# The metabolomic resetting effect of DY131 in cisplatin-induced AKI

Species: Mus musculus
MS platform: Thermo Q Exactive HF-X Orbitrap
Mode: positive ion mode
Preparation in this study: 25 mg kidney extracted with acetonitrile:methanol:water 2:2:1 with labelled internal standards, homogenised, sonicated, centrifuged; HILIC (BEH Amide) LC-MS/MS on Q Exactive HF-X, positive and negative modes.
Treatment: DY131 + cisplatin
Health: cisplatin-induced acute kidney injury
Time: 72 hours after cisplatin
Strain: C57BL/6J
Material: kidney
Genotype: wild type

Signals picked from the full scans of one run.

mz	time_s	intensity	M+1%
761.6	63	3.2e6	24
732.6	63	1.6e6	43
774.5	63	1.5e6	60
767.6	63	1.4e6	-
577.5	63	1.3e6	46
792.6	64	4.0e7	47
810.6	64	7.7e6	50
832.6	64	4.8e6	52
830.6	64	3.5e6	55
130.1	64	1.2e6	-
778.6	65	5.4e5	-
772.5	65	5.2e5	-
806.6	65	3.0e7	54
748.5	65	1.0e6	55
781.6	65	4.4e5	-
776.6	65	4.1e5	-
163.1	69	5.7e5	-
97.0	74	5.1e5	-
111.1	75	1.2e7	-
122.1	75	8.1e5	-
110.1	77	1.0e6	-
112.1	77	6.1e5	-
97.0	79	4.0e5	-
147.1	82	9.7e5	-
781.6	82	4.5e5	-
83.1	84	4.4e5	-
282.3	84	3.8e6	19
300.3	84	2.5e6	24
153.1	84	9.6e5	17
791.6	85	8.0e5	-
280.3	87	2.8e6	15
298.3	87	2.6e6	-
795.6	91	1.1e6	-
812.6	91	9.4e5	-
161.1	91	5.9e5	-
725.5	91	5.5e5	-
250.1	92	4.0e6	10
145.0	92	1.3e6	-
756.6	92	7.5e5	-
147.0	92	5.6e5	-
804.5	93	7.3e5	-
136.1	93	1.1e6	-
298.1	94	3.0e6	-
83.1	97	4.2e5	-
87.1	100	7.1e5	-
139.1	102	4.8e5	-
101.1	106	4.4e5	-
791.6	107	4.6e5	-
780.5	108	9.9e5	-
765.5	108	4.1e5	-
246.2	114	5.0e5	-
757.6	114	4.5e5	-
756.6	117	1.0e6	-
128.1	123	7.7e5	-
765.5	123	5.1e5	-
740.5	128	1.7e6	44
744.6	128	1.7e6	-
145.0	128	1.0e6	-
788.6	128	1.0e6	-
762.6	128	9.5e5	-
812.6	128	5.2e5	-
756.6	132	1.2e6	-
745.6	132	8.3e5	-
758.6	137	2.1e7	43
760.6	137	1.0e7	44
732.6	137	2.1e6	-
757.6	137	6.6e5	-
742.5	137	5.4e5	45
789.6	137	4.3e5	-
746.6	138	8.4e5	44
730.5	141	4.7e5	-
733.6	143	9.8e5	-
734.6	144	7.8e6	46
128.1	144	1.2e6	-
87.1	145	7.4e5	-
706.5	147	5.3e5	-
97.0	149	5.1e5	-
150.1	149	4.7e5	-
137.0	153	5.4e5	-
191.1	154	6.8e5	9
204.1	155	7.8e5	-
101.1	155	4.4e5	-
385.3	156	8.3e5	29
368.4	157	8.7e5	25
181.0	158	8.0e5	8
170.1	158	4.0e5	-
878.6	159	8.7e5	64
366.3	159	5.8e5	26
864.6	159	3.9e5	70
816.6	160	1.1e7	55
854.6	161	3.4e6	56
814.6	161	2.6e6	-
774.5	162	6.9e6	49
790.6	162	5.3e6	54
772.5	162	2.3e6	47
858.6	162	4.0e5	-
818.6	163	3.2e7	50
748.5	163	4.5e6	43
750.5	163	3.0e6	44
752.6	163	1.7e6	37
834.6	164	1.4e7	49
832.6	164	1.2e7	54
830.6	164	8.2e6	48
792.6	165	1.1e8	48
810.6	165	2.4e7	47
724.5	165	4.3e6	41
806.6	167	1.2e8	50
804.5	167	3.6e6	-
778.6	167	1.7e6	-
782.6	168	8.5e7	47
768.6	168	1.3e7	46
766.5	169	1.3e7	47
780.5	169	7.5e6	-
813.6	169	1.5e6	34
837.6	169	1.3e6	39
726.5	169	9.6e5	43
627.5	169	9.1e5	38
625.5	169	6.0e5	-
784.6	170	5.1e7	46
786.6	170	3.7e7	42
764.5	170	5.8e6	-
754.5	170	8.0e5	-
623.5	170	4.5e5	-
740.5	170	1.1e7	46
599.5	170	1.0e6	33
744.6	171	1.2e7	47
756.6	171	7.1e6	50
746.6	171	5.1e6	47
758.6	172	1.3e8	46
760.6	172	6.2e7	42
184.1	172	1.7e6	-
742.5	173	3.4e6	47
199.0	173	5.0e5	-
732.6	174	1.6e7	48
730.5	174	3.2e6	51
718.6	174	1.8e6	49
702.5	174	5.7e5	-
734.6	175	6.6e7	43
716.5	175	3.1e6	46
720.6	175	1.6e6	41
575.5	175	4.7e5	-
706.5	176	5.2e6	44
704.5	176	7.2e5	37
692.6	176	7.1e5	41
104.1	176	4.8e5	-
774.6	176	4.4e5	-
257.1	177	3.5e6	13
199.0	178	4.9e5	-
111.1	179	4.2e6	9
181.0	179	2.4e6	-
222.1	179	9.3e5	-
165.1	179	6.0e5	-
87.1	179	5.4e5	-
867.6	182	9.6e5	-
137.5	183	1.9e6	-
200.1	183	6.9e5	-
273.1	184	2.9e7	10
178.1	184	7.1e6	-
94.0	184	5.8e5	-
137.0	185	1.1e9	5
114.1	185	1.0e8	4
250.1	185	9.8e6	11
136.6	185	2.9e6	-
110.0	185	2.6e6	-
119.0	185	1.4e6	-
268.1	186	1.2e8	10
159.0	186	6.0e6	-
404.1	186	2.9e6	16
175.0	186	2.4e6	-
224.0	186	1.8e6	-
295.1	186	1.4e6	-
136.1	187	2.5e7	-
128.1	189	3.9e6	-
713.1	189	1.8e6	-
715.1	189	1.4e6	-
711.1	189	1.3e6	-
717.1	189	7.8e5	-
126.0	189	4.4e5	-
709.1	190	7.1e5	-
113.0	192	8.9e5	-
188.1	192	5.2e5	-
338.0	192	4.1e5	-
198.0	193	7.6e5	-
240.1	193	5.4e5	-
145.0	193	5.1e5	-
251.1	194	4.9e5	-
239.1	194	4.6e5	-
331.2	195	1.6e6	17
472.3	198	1.3e6	34
703.6	199	1.5e7	-
701.6	199	8.5e6	44
226.1	199	1.5e6	10
112.1	199	1.0e6	-
448.3	200	5.8e6	31
181.0	200	4.4e6	6
222.1	200	1.7e6	10
123.1	200	1.5e6	7
165.1	200	1.2e6	-
206.1	200	4.4e5	-
426.4	201	7.6e6	27
